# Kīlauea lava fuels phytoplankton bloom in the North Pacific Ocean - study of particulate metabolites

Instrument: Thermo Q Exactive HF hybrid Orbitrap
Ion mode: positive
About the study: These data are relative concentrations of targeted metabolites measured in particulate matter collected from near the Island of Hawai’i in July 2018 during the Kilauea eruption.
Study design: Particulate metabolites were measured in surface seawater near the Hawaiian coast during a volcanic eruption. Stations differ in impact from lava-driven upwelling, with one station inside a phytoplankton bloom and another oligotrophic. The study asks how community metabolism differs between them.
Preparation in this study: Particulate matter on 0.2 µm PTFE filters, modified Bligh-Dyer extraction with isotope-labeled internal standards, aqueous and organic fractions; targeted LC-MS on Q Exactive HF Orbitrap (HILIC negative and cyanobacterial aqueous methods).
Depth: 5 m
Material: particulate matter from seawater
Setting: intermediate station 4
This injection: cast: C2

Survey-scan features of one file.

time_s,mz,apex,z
148,360.202,7.5e4,-
148,291.106,4.5e4,-
148,245.132,4.0e4,-
150,124.042,2.8e5,-
151,111.522,5.2e4,-
151,141.983,7.7e4,-
151,180.574,4.3e4,-
152,167.070,3.9e4,-
153,171.101,6.3e4,-
153,99.014,8.2e4,-
153,273.127,5.6e4,-
153,172.996,4.4e4,-
153,222.608,4.3e4,-
154,141.983,9.3e4,-
154,90.507,3.9e4,-
154,179.131,5.6e4,-
154,151.979,3.6e4,-
155,245.186,1.3e5,-
155,256.044,4.1e4,-
155,212.095,3.9e4,-
155,180.575,3.8e4,-
155,124.041,2.8e5,-
155,230.106,5.1e4,-
156,141.984,9.1e4,-
156,295.165,6.7e4,-
157,191.031,7.0e4,-
157,159.969,4.5e5,-
157,316.018,1.1e5,-
157,318.016,1.1e5,-
157,111.522,4.6e4,-
157,206.067,9.5e4,-
157,172.995,3.8e4,-
158,200.991,5.3e4,-
158,213.283,5.0e4,-
158,214.900,4.1e4,-
158,99.014,8.4e4,-
158,172.996,3.9e4,-
159,141.983,7.5e4,-
159,108.518,3.7e4,-
160,111.522,4.4e4,-
161,404.228,3.7e4,-
162,216.094,1.2e5,-
162,99.014,9.6e4,-
162,141.983,7.3e4,-
163,214.900,4.7e4,-
163,216.096,1.6e5,-
165,228.069,4.2e5,-
165,124.041,3.0e5,-
165,393.209,1.9e5,1
165,141.983,6.8e4,-
166,200.991,5.1e4,-
166,172.996,4.0e4,-
166,371.228,2.5e5,1
166,416.286,1.3e5,1
166,171.102,5.3e4,-
167,99.014,9.2e4,-
167,141.983,6.2e4,-
168,111.522,4.6e4,-
168,181.086,3.6e4,-
168,172.996,3.9e4,-
168,185.042,3.6e4,-
169,180.575,3.6e4,-
169,124.041,2.6e5,-
169,295.165,3.9e4,-
170,141.983,7.7e4,-
170,222.607,4.9e4,-
170,98.014,4.9e4,-
170,116.002,3.6e5,-
170,432.223,1.3e5,1
171,99.532,4.0e5,-
172,122.019,3.6e5,-
172,214.115,5.2e4,-
172,111.522,3.6e4,-
172,402.234,1.8e5,1
172,195.088,7.1e4,-
172,114.967,6.4e4,-
173,141.983,6.8e4,-
173,229.072,6.0e4,-
173,329.134,2.2e5,1
173,173.960,4.2e4,-
173,180.575,3.6e4,-
174,169.122,2.2e5,1
174,209.115,4.2e4,-
174,146.093,9.6e4,-
174,99.014,8.8e4,-
174,127.112,6.1e4,-
175,177.132,6.0e4,-
175,181.086,4.1e4,-
175,199.096,4.2e4,-
176,220.083,5.4e4,-
176,172.996,3.8e4,-
176,171.102,4.8e4,-
177,114.964,7.0e4,-
177,148.018,4.1e5,-
178,214.900,5.4e4,-
178,213.283,5.2e4,-
179,185.115,6.7e4,-
179,163.133,1.3e5,-
179,252.117,7.2e4,-
179,250.051,4.1e4,-
179,190.032,2.4e5,1
180,325.176,2.1e5,-
180,207.059,1.0e5,-
180,157.086,7.8e4,-
180,111.522,4.4e4,-
180,255.944,7.7e4,-
181,99.014,8.2e4,-
181,200.991,5.4e4,-
181,416.213,7.1e4,-
182,151.091,9.0e4,-
182,214.115,4.2e4,-
182,333.156,3.8e4,-
182,99.014,7.6e4,-
182,157.086,5.8e4,-
183,99.014,9.7e4,-
184,219.079,6.2e4,-
184,196.091,9.3e5,1
184,150.085,8.4e5,-
184,151.091,2.2e5,1
184,197.094,9.7e4,-
184,275.064,5.1e4,-
184,158.549,3.8e4,-
184,218.073,1.9e5,1
184,178.080,7.5e4,-
184,149.079,5.2e4,-
184,241.148,4.1e4,-
184,214.064,3.8e4,-
185,195.085,4.3e4,-
187,388.197,4.5e4,-
187,150.014,3.8e5,-
187,222.098,1.9e5,-
188,213.283,5.1e4,-
188,214.900,4.6e4,-
188,111.522,3.8e4,-
189,172.996,3.7e4,-
189,181.072,3.6e4,-
189,216.095,1.4e5,-
189,99.014,9.1e4,-
189,157.086,5.9e4,-
189,200.991,4.9e4,-
189,214.064,4.5e4,-
190,439.101,9.1e4,-
190,214.115,4.8e4,-
191,171.102,4.8e4,-
192,222.607,4.7e4,-
192,250.051,4.0e4,-
193,149.023,4.3e5,-
193,141.983,6.3e4,-
193,248.139,5.1e4,-
194,157.086,6.1e4,-
194,216.096,1.3e5,-
194,99.014,1.0e5,-
195,393.153,7.2e4,-
195,111.522,4.4e4,-
196,123.044,5.4e4,-
196,100.033,4.4e4,-
197,334.140,4.8e4,-
197,214.115,4.0e4,-
198,172.996,4.5e4,-
198,245.096,5.4e4,-
199,222.607,4.3e4,-
199,157.086,5.8e4,-
201,172.996,3.5e4,-
202,99.014,8.4e4,-
202,374.221,4.3e4,-
203,157.086,5.0e4,-
203,124.041,2.2e5,-
203,214.115,4.5e4,-
204,99.014,8.6e4,-
205,171.101,3.9e4,-
205,185.117,4.0e4,-
206,111.522,5.0e4,-
208,416.228,1.6e5,1
209,171.102,3.8e4,-
209,111.522,3.6e4,-
210,222.609,4.1e4,-
210,111.021,5.6e5,-
211,126.972,1.6e5,-
211,185.965,6.7e4,-
211,157.086,5.1e4,-
211,111.021,4.9e5,-
211,180.574,3.7e4,-
212,111.092,9.3e4,-
212,111.522,5.4e4,-
212,222.607,4.7e4,-
212,214.064,4.1e4,-
212,213.283,4.2e4,-
212,214.900,4.0e4,-
213,273.167,6.2e4,-
214,176.013,2.6e5,-
214,418.553,5.7e4,-
214,251.185,4.8e4,-
214,163.039,1.9e5,-
215,111.522,4.3e4,-
215,433.531,3.8e4,-
216,216.096,1.2e5,-
216,437.236,1.1e5,1
216,254.070,7.0e4,-
216,175.096,5.2e4,-
216,197.079,4.4e4,-
216,148.052,4.0e4,-
217,111.021,5.1e5,-
217,156.991,2.2e5,-
217,460.312,1.1e5,1
217,157.086,8.2e4,-
217,213.283,4.1e4,-
218,415.254,1.6e5,1
218,171.102,4.1e4,-
218,120.024,7.9e5,-
218,372.202,6.7e4,-
220,233.967,6.0e4,-
220,111.021,5.6e5,-
220,120.024,8.4e5,1
220,172.996,4.1e4,-
221,157.086,4.7e4,-
221,173.960,4.2e4,-
221,206.045,9.3e4,-
221,214.115,4.4e4,-
221,127.967,4.2e4,-
222,433.030,1.2e5,-
222,446.260,1.8e5,1
222,214.900,3.9e4,-
223,99.014,8.4e4,-
224,119.086,4.1e4,-
224,217.107,7.4e5,1
224,262.165,1.5e5,-
224,239.089,2.5e5,1
224,234.134,1.8e5,-
224,173.081,1.6e5,-
225,157.086,4.2e4,-
225,279.170,5.6e4,-
226,94.546,1.3e5,-
226,260.186,1.0e5,-
227,157.086,4.8e4,-
227,172.996,3.6e4,-
228,158.003,8.1e5,-
228,269.113,4.7e4,-
229,460.239,1.1e5,1
230,120.024,7.1e5,1
232,120.024,6.5e5,-
233,156.991,2.2e5,-
233,236.113,9.9e4,-
233,111.522,5.8e4,-
233,159.065,5.7e4,-
233,151.091,5.6e4,-
233,241.068,3.9e4,-
233,374.217,3.6e4,-
234,120.024,6.5e5,-
234,183.078,3.5e4,-
234,172.133,6.0e5,1
234,119.086,4.5e4,-
234,148.073,3.8e4,-
234,109.102,2.7e5,1
235,217.191,1.3e5,-
235,155.107,1.2e5,-
235,142.123,6.5e5,1
235,124.112,3.4e5,1
235,125.096,2.0e5,-
235,153.091,1.7e5,-
235,107.086,1.3e5,-
236,233.186,6.6e5,1
236,210.110,3.3e5,1
236,156.991,2.8e5,-
236,180.990,1.1e5,-
236,141.983,8.4e4,-
236,135.081,7.8e4,-
236,152.107,6.6e4,-
236,111.522,5.3e4,-
236,267.102,5.1e4,-
236,157.086,5.1e4,-
236,185.965,4.3e4,-
236,173.117,4.2e4,-
236,123.046,3.9e4,-
236,120.024,6.6e5,-
236,111.021,6.2e5,-
236,146.060,8.9e4,-
236,154.568,4.4e4,-
236,171.102,5.0e4,-
237,152.016,5.4e4,-
237,292.027,4.7e4,-
237,157.086,4.3e4,-
238,227.148,4.6e4,-
238,162.055,4.1e4,-
239,94.546,1.1e5,-
240,111.522,5.1e4,-
240,412.210,5.2e4,-
241,94.546,1.1e5,-
241,188.563,1.8e5,-
241,99.014,8.3e4,-
241,120.024,6.7e5,-
242,418.247,1.2e5,1
242,214.115,3.7e4,-
242,428.205,3.7e4,-
242,157.086,4.4e4,-
243,212.118,1.5e5,-
243,94.546,1.1e5,-
244,111.985,1.4e5,-
245,156.138,4.2e4,-
245,174.149,6.4e4,-
245,157.086,3.8e4,-
246,120.024,6.4e5,-
246,149.023,3.7e5,-
246,111.522,6.2e4,-
246,156.991,2.4e5,-
247,123.046,4.2e4,-
247,119.086,3.6e4,-
247,151.097,6.2e4,-
247,171.102,4.0e4,-
248,222.607,5.1e4,-
248,111.538,4.4e4,-
248,156.991,2.3e5,-
248,459.280,1.2e5,1
248,216.096,9.5e4,-
248,182.067,9.4e4,-
248,481.262,8.0e4,-
248,504.338,6.9e4,-
248,199.094,3.9e4,-
249,188.563,1.6e5,-
249,279.170,9.4e4,-
249,99.014,5.9e4,-
249,197.117,5.3e4,-
249,157.086,4.3e4,-
251,157.086,4.3e4,-
252,111.538,3.7e4,-
252,119.086,4.6e4,-
253,111.021,6.0e5,-
253,490.286,1.5e5,1
253,111.522,5.2e4,-
253,156.991,2.6e5,-
253,123.046,4.7e4,-
254,149.023,3.5e5,-
254,349.224,3.0e5,1
255,405.135,2.6e5,1
255,252.080,2.6e5,2
255,382.150,2.1e5,-
255,94.546,1.2e5,-
255,467.106,7.3e4,-
255,260.066,3.7e4,-
255,231.567,1.0e5,-
255,382.156,4.4e4,-
255,185.117,3.5e4,-
256,192.096,3.8e4,-
257,94.546,1.4e5,-
257,210.106,4.1e4,-
257,153.055,5.8e4,-
257,137.988,3.3e5,-
258,99.014,6.3e4,-
258,105.954,1.7e5,-
258,504.265,8.6e4,1
259,156.991,2.3e5,-
259,121.966,6.5e5,-
259,103.956,4.0e5,-
259,123.965,2.7e5,-
259,158.003,7.7e5,-
259,188.563,1.3e5,-
259,216.096,8.4e4,-
259,147.977,5.5e4,-
259,157.086,4.4e4,-
260,311.124,5.2e4,-
260,111.538,4.0e4,-
260,339.192,3.9e4,-
260,111.021,5.9e5,-
260,156.991,2.4e5,-
261,171.102,5.5e4,-
261,119.086,3.7e4,-
261,170.469,6.0e4,-
261,195.102,5.7e4,-
261,111.021,6.1e5,-
262,111.522,6.0e4,-
262,172.996,4.0e4,-
262,111.538,4.6e4,-
262,95.050,9.2e5,-
262,157.086,4.4e4,-
263,247.138,1.0e5,-
263,123.046,4.4e4,-
264,123.046,5.9e4,-
265,249.154,5.9e4,-
265,111.021,5.9e5,-
265,119.086,3.6e4,-
267,567.374,6.7e5,1
267,123.046,5.6e4,-
267,462.273,1.6e5,1
267,303.164,1.4e5,2
267,589.356,6.8e4,1
269,156.991,2.4e5,-
269,157.086,4.1e4,-
269,111.522,6.1e4,-
270,520.333,6.1e5,1
270,94.546,1.3e5,-
270,503.306,7.3e4,-
270,333.175,5.8e4,-
270,111.538,3.8e4,-
270,111.021,5.1e5,-
271,430.244,5.2e4,-
271,157.086,4.2e4,-
272,158.003,7.8e5,-
272,99.014,5.8e4,-
273,232.127,5.4e5,1
273,123.046,4.8e4,-
273,111.021,6.0e5,-
